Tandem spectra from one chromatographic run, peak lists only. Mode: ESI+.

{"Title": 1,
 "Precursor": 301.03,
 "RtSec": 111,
 "MZ": [286.755, 285.999, 283.120, 272.790, 271.002, 269.127, 265.064, 263.083, 257.171, 255.181, 252.734, 251.069, 245.072, 243.121, 242.170, 241.013, 225.080, 224.142, 212.235, 197.189, 196.104, 167.133],
 "I": [12, 8, 100, 7, 5, 18, 3, 5, 4, 11, 9, 3, 5, 7, 41, 18, 5, 9, 18, 7, 12, 10]}

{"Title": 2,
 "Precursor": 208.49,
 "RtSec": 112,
 "MZ": [198.813, 198.145, 194.094, 191.151, 190.211, 184.855, 181.089, 180.166, 179.208, 165.873, 164.196, 155.934, 149.054, 148.048, 123.073, 121.143, 110.045, 109.139, 96.034, 95.047, 81.985, 80.977],
 "I": [31, 11, 15, 8, 49, 14, 33, 100, 16, 11, 21, 9, 14, 21, 9, 12, 13, 9, 26, 23, 13, 17]}

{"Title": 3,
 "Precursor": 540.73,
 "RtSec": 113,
 "MZ": [525.923, 523.117, 522.059, 511.271, 510.065, 509.373, 508.665, 504.081, 492.174, 483.270, 482.073, 460.111, 445.878, 442.227, 427.223, 411.444, 405.795, 385.139, 379.297, 375.737, 364.329, 345.429],
 "I": [23, 44, 100, 30, 20, 41, 29, 35, 22, 22, 29, 24, 28, 21, 38, 20, 27, 21, 26, 30, 26, 29]}

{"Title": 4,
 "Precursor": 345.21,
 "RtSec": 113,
 "MZ": [330.405, 327.114, 317.019, 313.008, 309.088, 301.909, 295.141, 285.994, 285.259, 268.208, 265.135, 256.183, 253.888, 251.076, 249.944, 236.115, 213.023, 208.054, 185.176, 183.831, 171.038, 101.901],
 "I": [5, 44, 11, 51, 6, 5, 7, 83, 16, 100, 5, 7, 21, 6, 13, 10, 6, 54, 18, 7, 99, 21]}

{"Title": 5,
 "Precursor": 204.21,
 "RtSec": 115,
 "MZ": [200.237, 198.792, 195.022, 189.243, 186.999, 186.001, 179.903, 176.127, 174.861, 173.837, 172.090, 162.064, 160.917, 158.025, 155.020, 147.160, 145.057, 127.100, 118.002, 115.975, 86.079, 59.962],
 "I": [3, 34, 10, 4, 10, 56, 7, 40, 4, 12, 6, 7, 9, 68, 5, 14, 41, 100, 12, 7, 4, 31]}

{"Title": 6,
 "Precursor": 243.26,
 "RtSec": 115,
 "MZ": [240.157, 234.076, 232.771, 226.199, 225.082, 223.934, 222.832, 214.858, 213.203, 210.991, 199.139, 198.130, 197.064, 195.038, 187.191, 185.024, 184.108, 182.980, 169.182, 162.839, 143.124, 113.049],
 "I": [4, 4, 4, 35, 80, 4, 20, 11, 5, 34, 8, 7, 100, 3, 5, 3, 3, 7, 3, 21, 2, 5]}

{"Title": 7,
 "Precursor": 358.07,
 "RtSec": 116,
 "MZ": [345.333, 340.198, 332.070, 329.828, 325.800, 322.224, 315.242, 300.900, 299.170, 298.240, 295.838, 286.290, 281.989, 264.215, 258.104, 254.021, 245.131, 242.990, 242.166, 231.913, 214.809, 194.226],
 "I": [10, 100, 12, 7, 19, 10, 12, 6, 36, 6, 7, 13, 7, 6, 6, 13, 13, 8, 15, 8, 10, 8]}

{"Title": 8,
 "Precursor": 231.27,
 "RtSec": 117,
 "MZ": [220.802, 220.184, 214.110, 213.110, 208.161, 204.096, 203.062, 201.160, 199.149, 193.043, 188.869, 187.180, 185.166, 173.038, 171.854, 167.031, 155.186, 154.067, 137.046, 131.006, 125.995, 72.009],
 "I": [10, 14, 4, 29, 5, 8, 31, 10, 6, 5, 6, 7, 18, 10, 100, 12, 4, 15, 13, 5, 5, 4]}

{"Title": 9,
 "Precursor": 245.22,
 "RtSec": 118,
 "MZ": [238.013, 234.786, 232.841, 230.099, 227.133, 225.271, 216.980, 216.123, 215.043, 212.989, 209.038, 205.761, 199.146, 196.110, 186.019, 185.028, 169.805, 168.095, 153.149, 150.828, 117.145, 107.074],
 "I": [3, 7, 4, 34, 26, 3, 10, 6, 10, 20, 3, 2, 7, 2, 14, 100, 2, 3, 3, 4, 2, 2]}

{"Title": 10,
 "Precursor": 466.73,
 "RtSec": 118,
 "MZ": [453.464, 451.414, 449.199, 448.139, 443.806, 434.761, 434.107, 430.086, 420.261, 416.847, 408.348, 405.836, 405.098, 403.255, 386.967, 385.927, 378.334, 369.400, 352.007, 332.183, 303.116, 290.126],
 "I": [19, 33, 41, 58, 28, 37, 64, 29, 30, 23, 28, 55, 100, 30, 33, 33, 20, 21, 24, 19, 40, 20]}

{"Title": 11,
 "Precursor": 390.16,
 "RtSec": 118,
 "MZ": [385.037, 384.228, 382.999, 381.358, 379.860, 375.099, 373.253, 372.088, 361.845, 360.125, 359.131, 358.208, 354.009, 346.114, 338.731, 332.236, 310.291, 307.726, 297.819, 287.855, 264.210, 218.119],
 "I": [82, 100, 17, 15, 15, 12, 39, 68, 15, 25, 14, 34, 18, 14, 11, 22, 22, 11, 12, 13, 12, 27]}

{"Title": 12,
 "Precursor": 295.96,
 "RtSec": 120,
 "MZ": [289.852, 287.899, 287.072, 281.928, 281.039, 279.160, 278.154, 277.224, 268.088, 264.135, 260.027, 252.313, 248.213, 246.074, 237.146, 236.197, 234.203, 219.947, 216.111, 166.998, 166.062, 164.030],
 "I": [5, 8, 13, 9, 17, 8, 60, 8, 9, 22, 17, 6, 7, 15, 6, 8, 7, 7, 6, 22, 19, 100]}

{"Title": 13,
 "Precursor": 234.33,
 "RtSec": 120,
 "MZ": [225.045, 220.174, 219.093, 218.081, 215.994, 206.115, 205.139, 204.130, 202.130, 192.034, 189.124, 188.147, 182.992, 178.209, 175.066, 174.225, 114.979, 104.956, 99.110, 98.007, 82.973, 81.909],
 "I": [5, 3, 13, 7, 9, 9, 3, 80, 5, 2, 4, 4, 16, 3, 21, 12, 9, 8, 4, 100, 8, 3]}

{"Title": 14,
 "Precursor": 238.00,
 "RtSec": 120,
 "MZ": [225.893, 223.901, 222.944, 222.000, 221.033, 220.076, 214.782, 211.766, 209.977, 206.045, 202.974, 198.062, 195.808, 193.887, 192.121, 188.947, 179.014, 178.087, 175.863, 138.007, 126.065, 115.992],
 "I": [6, 4, 3, 4, 4, 17, 3, 2, 9, 7, 7, 4, 3, 3, 100, 4, 3, 18, 2, 3, 2, 3]}

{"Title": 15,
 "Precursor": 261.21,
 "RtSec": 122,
 "MZ": [251.783, 246.312, 244.177, 243.037, 232.824, 229.160, 225.195, 219.063, 218.201, 215.022, 203.172, 200.976, 198.233, 186.918, 161.202, 147.076, 132.063, 116.032, 115.085, 112.896, 86.066, 84.935],
 "I": [2, 2, 32, 16, 13, 3, 2, 1, 1, 3, 2, 2, 7, 1, 1, 6, 100, 2, 1, 3, 28, 2]}

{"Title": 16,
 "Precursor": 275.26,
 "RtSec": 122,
 "MZ": [265.852, 257.137, 242.969, 239.196, 232.887, 229.136, 215.063, 197.255, 187.061, 183.168, 173.081, 171.057, 161.056, 159.081, 154.971, 147.029, 144.982, 143.042, 133.096, 131.093, 118.972, 105.068],
 "I": [78, 100, 13, 55, 21, 30, 28, 18, 16, 19, 54, 19, 50, 62, 13, 39, 28, 34, 29, 14, 29, 21]}

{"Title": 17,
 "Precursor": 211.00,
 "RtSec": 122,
 "MZ": [205.886, 196.164, 194.065, 193.060, 189.220, 187.994, 186.954, 183.120, 182.036, 176.794, 169.811, 169.078, 164.943, 162.991, 155.012, 137.041, 132.932, 108.914, 95.044, 84.974, 82.083, 80.953],
 "I": [4, 5, 6, 21, 6, 6, 5, 17, 14, 4, 4, 17, 7, 6, 100, 12, 3, 5, 31, 6, 4, 41]}

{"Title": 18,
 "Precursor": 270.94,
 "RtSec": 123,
 "MZ": [266.163, 263.110, 262.050, 260.795, 259.883, 255.145, 253.185, 243.286, 239.086, 228.202, 227.223, 223.113, 215.033, 212.021, 201.227, 200.004, 191.045, 186.859, 181.118, 177.142, 172.161, 171.005],
 "I": [13, 27, 24, 10, 12, 8, 100, 9, 32, 6, 10, 19, 9, 26, 14, 7, 9, 6, 7, 14, 6, 19]}

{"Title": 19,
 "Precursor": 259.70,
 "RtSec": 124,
 "MZ": [245.786, 244.921, 244.151, 242.133, 241.096, 238.988, 231.900, 231.038, 229.781, 229.062, 228.038, 227.073, 217.197, 214.164, 213.027, 210.012, 200.078, 189.152, 186.092, 182.113, 174.872, 124.862],
 "I": [11, 20, 18, 91, 100, 12, 16, 44, 11, 17, 26, 77, 22, 59, 29, 13, 17, 29, 11, 13, 30, 17]}

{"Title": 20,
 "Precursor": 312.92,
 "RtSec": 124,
 "MZ": [305.911, 303.895, 298.287, 295.767, 295.062, 294.263, 289.704, 284.974, 281.237, 280.299, 277.122, 274.776, 273.297, 254.196, 251.894, 249.077, 236.838, 218.951, 186.918, 176.812, 149.068, 121.080],
 "I": [13, 19, 11, 12, 89, 70, 100, 21, 22, 24, 17, 19, 12, 19, 12, 25, 22, 19, 16, 11, 18, 13]}

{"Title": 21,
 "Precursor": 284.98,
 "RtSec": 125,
 "MZ": [276.105, 274.286, 273.341, 269.770, 267.030, 256.717, 253.181, 249.016, 241.034, 239.097, 237.121, 235.068, 226.122, 224.941, 221.150, 219.061, 200.085, 197.157, 196.060, 191.102, 189.058, 177.102],
 "I": [10, 9, 11, 9, 100, 21, 36, 15, 7, 9, 54, 20, 12, 4, 5, 29, 8, 13, 4, 6, 15, 9]}

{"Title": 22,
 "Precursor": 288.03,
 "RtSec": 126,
 "MZ": [283.809, 274.009, 273.270, 272.020, 270.234, 266.714, 265.868, 264.784, 259.839, 255.997, 252.078, 230.148, 219.802, 217.098, 204.227, 194.085, 189.074, 186.819, 180.093, 177.096, 175.059, 158.069],
 "I": [19, 69, 33, 34, 100, 21, 25, 63, 27, 75, 42, 22, 53, 30, 65, 30, 43, 29, 61, 32, 21, 27]}

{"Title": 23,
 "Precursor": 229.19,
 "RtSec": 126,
 "MZ": [223.986, 214.176, 212.161, 211.168, 205.798, 200.189, 198.871, 193.238, 186.901, 185.944, 183.231, 173.051, 169.127, 154.981, 150.975, 137.176, 135.025, 133.097, 123.119, 116.015, 103.003, 70.047],
 "I": [6, 8, 2, 29, 4, 3, 3, 3, 3, 2, 9, 13, 9, 3, 10, 5, 100, 5, 2, 56, 5, 15]}

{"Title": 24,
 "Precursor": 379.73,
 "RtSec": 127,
 "MZ": [369.005, 362.325, 361.203, 351.071, 348.157, 347.069, 338.674, 334.851, 333.135, 330.287, 322.232, 321.192, 320.218, 319.085, 314.128, 308.206, 301.010, 291.174, 288.340, 275.973, 217.056, 196.047],
 "I": [1, 11, 24, 2, 13, 100, 2, 2, 5, 3, 2, 3, 4, 2, 2, 2, 2, 2, 2, 2, 6, 3]}

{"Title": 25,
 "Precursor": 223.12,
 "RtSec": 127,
 "MZ": [217.832, 214.250, 205.210, 190.961, 187.154, 177.047, 167.052, 166.087, 163.151, 161.986, 161.007, 146.020, 145.010, 135.144, 124.989, 123.008, 121.087, 120.057, 111.063, 107.059, 97.021, 95.011],
 "I": [29, 12, 100, 30, 11, 30, 36, 35, 46, 24, 16, 11, 17, 22, 46, 11, 15, 12, 20, 20, 17, 21]}

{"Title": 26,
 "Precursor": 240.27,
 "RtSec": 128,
 "MZ": [236.917, 226.222, 223.040, 222.144, 213.045, 212.132, 208.036, 204.054, 196.769, 195.998, 193.919, 192.017, 184.989, 184.171, 181.071, 180.124, 166.074, 162.101, 153.174, 142.028, 137.057, 84.074],
 "I": [5, 9, 100, 81, 4, 46, 32, 18, 6, 6, 5, 4, 6, 19, 18, 15, 6, 5, 5, 5, 6, 6]}

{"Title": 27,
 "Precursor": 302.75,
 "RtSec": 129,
 "MZ": [288.188, 285.990, 285.023, 283.991, 275.127, 274.305, 270.308, 268.982, 267.139, 257.172, 245.199, 244.060, 243.161, 242.144, 238.201, 236.763, 229.127, 222.931, 219.111, 215.140, 213.088, 209.114],
 "I": [100, 10, 81, 27, 14, 69, 23, 12, 14, 16, 8, 22, 13, 19, 11, 7, 8, 13, 12, 7, 11, 10]}

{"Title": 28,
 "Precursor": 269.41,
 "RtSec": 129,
 "MZ": [259.968, 256.101, 251.936, 251.055, 240.817, 237.225, 233.160, 226.832, 226.123, 221.066, 210.058, 208.915, 195.890, 192.114, 177.075, 170.153, 164.034, 145.148, 137.086, 135.971, 120.896, 84.949],
 "I": [3, 2, 2, 100, 6, 10, 6, 3, 2, 61, 15, 3, 7, 4, 4, 1, 3, 2, 11, 5, 2, 2]}

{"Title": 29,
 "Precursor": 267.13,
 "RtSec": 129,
 "MZ": [258.004, 249.029, 238.855, 237.061, 235.170, 231.166, 221.135, 219.017, 217.204, 211.154, 206.969, 197.135, 193.124, 179.086, 176.997, 175.108, 171.201, 160.967, 151.130, 137.079, 120.977, 107.000],
 "I": [3, 16, 4, 2, 100, 2, 2, 2, 19, 2, 3, 3, 2, 4, 8, 2, 1, 1, 3, 2, 2, 2]}

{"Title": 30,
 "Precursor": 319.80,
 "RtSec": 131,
 "MZ": [313.678, 311.140, 310.177, 302.171, 301.142, 296.832, 295.916, 290.873, 289.795, 288.146, 287.222, 273.855, 273.116, 271.105, 260.114, 242.813, 242.067, 238.210, 226.106, 225.022, 222.967, 219.971],
 "I": [3, 5, 7, 12, 11, 5, 3, 6, 4, 4, 3, 5, 3, 2, 7, 11, 16, 5, 28, 100, 3, 2]}

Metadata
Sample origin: Okeania erythroflocculosa
Instrument: LTQ Advantage Max spectrometer
Study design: Cyanobacterium Okeania erythroflocculosa was analysed by mass spectrometry, likely for natural product discovery with GNPS molecular networking.
Method: LTQ Advantage Max
Data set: Cyanobacteria, Okeania erythroflocculosa
Repository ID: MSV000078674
